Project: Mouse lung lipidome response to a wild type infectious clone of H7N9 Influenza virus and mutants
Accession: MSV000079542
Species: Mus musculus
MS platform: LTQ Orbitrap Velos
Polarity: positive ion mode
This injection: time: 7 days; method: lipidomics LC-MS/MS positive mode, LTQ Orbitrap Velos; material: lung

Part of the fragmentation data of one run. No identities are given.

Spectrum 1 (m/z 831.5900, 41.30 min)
strong (>30%): 219.1265 220.1042 813.3276
medium (5-30%): 184.1263 204.1687 221.0507 355.1863 646.6785 730.5453 733.7018 773.0472 786.6527
weak (<5%): 203.1151 283.0818 587.6091 645.5902 647.7733 687.3956 690.5914 745.5392 768.6871 771.4786

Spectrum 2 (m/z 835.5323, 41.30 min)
strong (>30%): 184.0732 207.9978 650.5200 748.4953
medium (5-30%): 95.0854 120.9660 121.1024 149.0445 185.0762 221.0820 355.0691 356.0717 357.0690 378.0566 418.0741 534.9868 628.5322 652.5980 668.3685 823.8900
weak (<5%): 105.0699 560.1693

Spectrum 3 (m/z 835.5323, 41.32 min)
strong (>30%): 650.6199 748.6454
medium (5-30%): 355.1644 356.1236 357.0206 575.5170 649.5861 738.7386 747.6157 749.7224 776.6866 817.6337
weak (<5%): 207.9697 506.1645 628.7710 648.6590 651.6483 663.5594 775.6938 799.5935 803.6168 818.4125

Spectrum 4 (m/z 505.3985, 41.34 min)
strong (>30%): 281.1021 283.0671 417.1729 445.4575 447.4784 460.3513 487.4020 488.5601 489.2342 496.9264
medium (5-30%): 161.0746 210.0782 282.0244 299.1980 342.1187 343.1441 415.4092 423.2188 429.4107 436.2772 442.2864 463.3654

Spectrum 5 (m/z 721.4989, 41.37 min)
strong (>30%): 184.0938 461.2733 469.5489 497.4028 595.6190 623.6851 703.5172
medium (5-30%): 185.1421 200.1120 468.5126 549.7803 578.6188 591.4786 621.3801 640.6052 645.4745 647.6794 658.7593 661.4884 676.6571 704.4742 712.9834

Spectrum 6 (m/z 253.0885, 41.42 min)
strong (>30%): 195.0385 211.0780 235.2162
medium (5-30%): 151.1845 169.0469 179.1440 193.0911 197.2303 207.2280 217.2753 236.1416
weak (<5%): 111.1375 123.1077 125.1354 141.0989 181.1264 189.2299 225.1918

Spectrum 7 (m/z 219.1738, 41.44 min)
strong (>30%): 159.0554 177.9850 201.1428 202.1417 203.2146
medium (5-30%): 121.1171 123.1154 134.9725 149.1769 158.0204 173.1043 175.1152 177.0944
weak (<5%): 137.0431 187.1831 190.1301 191.1439

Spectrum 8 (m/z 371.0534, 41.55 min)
strong (>30%): 328.9644 355.0316
medium (5-30%): 128.9424 146.9940 194.9749 241.0011 259.1407 294.9707 310.9948 352.9723
weak (<5%): 268.6992 326.2564

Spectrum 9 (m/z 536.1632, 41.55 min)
strong (>30%): 149.0449 281.0514 299.0620 415.0368
medium (5-30%): 147.0659 167.0555 221.0841 223.0635 239.0948 326.9656 341.0180 344.9763 359.0287
weak (<5%): 225.0430

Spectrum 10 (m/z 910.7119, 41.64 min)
strong (>30%): 648.6113 649.5703 650.5685 892.6173
medium (5-30%): 282.9692 285.0482 344.9964 357.1681 430.0335 617.7888 627.3138 651.5999 725.7159 765.5660 812.6519 823.5135 824.5448 847.5331 851.4695 875.7413 878.7456 893.6558

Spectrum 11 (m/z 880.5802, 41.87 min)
strong (>30%): 575.5075
medium (5-30%): 258.0429 623.5662 695.5846 793.5597 822.6571
weak (<5%): 779.5162 820.4205 835.5979 862.7386

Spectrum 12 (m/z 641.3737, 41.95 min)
strong (>30%): 194.9237
medium (5-30%): 623.4297
weak (<5%): 578.5652 595.8362

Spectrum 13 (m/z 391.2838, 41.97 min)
strong (>30%): 113.0778 149.0054 279.1177
medium (5-30%): 167.0032 261.0617 373.3580

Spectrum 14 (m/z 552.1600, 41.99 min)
strong (>30%): 237.0750
medium (5-30%): 534.8763
weak (<5%): 311.0669 503.1865 507.4595

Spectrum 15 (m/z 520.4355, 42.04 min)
strong (>30%): 475.3056 502.4796 503.3610
medium (5-30%): 137.1169 155.0700 167.0779 169.1248 184.0642 264.2105 355.2528 372.2243 374.4317 383.3941 390.2979 410.1545 439.3707 447.3903 457.3457 460.4815 474.4764 485.4795 504.2038

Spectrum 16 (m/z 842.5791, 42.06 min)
strong (>30%): 657.6210
medium (5-30%): 183.9709 387.2777 622.4785 625.5864 655.7339 656.7251 671.6237 761.5931 779.6674 824.6461
weak (<5%): 603.4783

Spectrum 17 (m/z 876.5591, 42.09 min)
strong (>30%): 184.0733 198.9742 791.4799
medium (5-30%): 204.9066 384.7788 517.8439 789.4371
weak (<5%): 120.9669 159.0506 186.8443 235.9834 239.1213 239.9093 259.2027 293.3406 310.6635 340.2484 525.4580 582.2183 616.9448 755.1604 773.9123

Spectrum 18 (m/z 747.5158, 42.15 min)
strong (>30%): 184.0732
medium (5-30%): 185.0768
weak (<5%): 99.0427 132.9362 163.8962 264.9658 319.9797 321.7223 351.8505 445.3145 463.2167 488.5037 563.1082

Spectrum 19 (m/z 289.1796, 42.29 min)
strong (>30%): 271.2252
medium (5-30%): 106.1430 107.1020 109.1170 163.2023 171.1840 205.1653 216.1019 227.2606 228.2737 229.1695 232.1564 243.0307 244.1684 245.0804 261.1690 272.2025
weak (<5%): 123.1273 179.0294 183.2292 207.2216 230.1830

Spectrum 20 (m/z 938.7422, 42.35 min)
strong (>30%): 920.7714
medium (5-30%): 430.4437 442.3654 483.4997 568.2781 599.5115 607.2590 663.4866 679.5693 696.7777 775.5334 792.6704 808.5708 815.5575 849.3838 878.6389 880.7479 885.6166 902.9796 903.8020 908.5435 922.6456

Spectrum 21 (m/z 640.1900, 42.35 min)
strong (>30%): 223.0630 281.0510 299.0621 355.0698
medium (5-30%): 297.0827 371.1008
weak (<5%): 283.2630 341.3123 455.3356

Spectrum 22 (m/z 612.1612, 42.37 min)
strong (>30%): 223.0637 281.0514 299.0619 355.0698 357.0676
medium (5-30%): 149.0449 221.0840 222.0851 225.0429 239.0958 266.9995 268.9974 283.0483 285.0098 286.0078 287.0066 301.0589 356.0711 402.9832 417.0342 420.9912
weak (<5%): 241.0910

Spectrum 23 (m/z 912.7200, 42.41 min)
strong (>30%): 599.5515 624.5076 649.5758 652.6130 727.6283 849.6838 894.6803 895.6799
medium (5-30%): 583.7479 623.6049 630.3151 651.7864 655.9109 675.4247 776.2169 792.6179 824.5851 836.7482 852.6752 853.7542 854.6687 880.5433

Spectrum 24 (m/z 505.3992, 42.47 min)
strong (>30%): 281.0398 283.0033 417.1548 460.3901 487.6909 488.5820 497.4523
medium (5-30%): 192.9959 221.9486 223.1452 249.1980 263.2055 282.1278 341.2664 342.3062 343.1667 373.0934 393.2772 409.3614 418.1870 486.4859 489.2081

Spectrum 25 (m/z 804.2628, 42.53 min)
strong (>30%): 184.0732
medium (5-30%): 223.0632 281.0502 285.0096 341.0174 355.0703 359.0279 386.2743 575.4815
weak (<5%): 93.9049 143.0908 205.8680 221.7699 236.8833 291.7883 402.3076 480.7473 563.9750 668.4562 705.0706

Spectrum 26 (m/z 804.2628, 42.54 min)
strong (>30%): 281.0361 355.0569 371.0463 429.0857 445.0737 503.1012 741.1060
medium (5-30%): 223.0208 266.9497 297.0094 341.0288 388.9611 419.2952 519.0897 523.2411 619.6438 739.7579 785.6331 786.5237
weak (<5%): 184.0331 386.2968 725.2778

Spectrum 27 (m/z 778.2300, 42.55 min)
strong (>30%): 743.1960
medium (5-30%): 183.9967 281.0094 283.0369 355.0426 357.1162 371.1283 373.0532 429.0615 430.0625 431.0291 445.0526 446.0788 447.1256 503.0662 504.0984 505.1152 521.1776 742.5895 760.5873
weak (<5%): 281.9882 520.2208

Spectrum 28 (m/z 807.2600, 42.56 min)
strong (>30%): 282.0346 373.1036 432.0520 504.1352 505.0704 506.0940 666.5607 744.0789
medium (5-30%): 184.0319 281.0570 283.0021 355.0779 357.1594 372.1260 429.1459 431.1857 446.1790 447.0629 448.1664 503.1525 521.4411 665.4960

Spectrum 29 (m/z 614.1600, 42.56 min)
strong (>30%): 597.1794
medium (5-30%): 281.0669 282.0271 283.1421 297.0658 298.0555 299.0683 301.0255 356.1183 357.1593 371.1219 373.1205 595.5728 596.5524
weak (<5%): 300.0045 355.0547 372.1483 374.1948 375.0822

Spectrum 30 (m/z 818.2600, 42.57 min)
strong (>30%): 600.5742 601.5312
medium (5-30%): 599.5659 633.6825
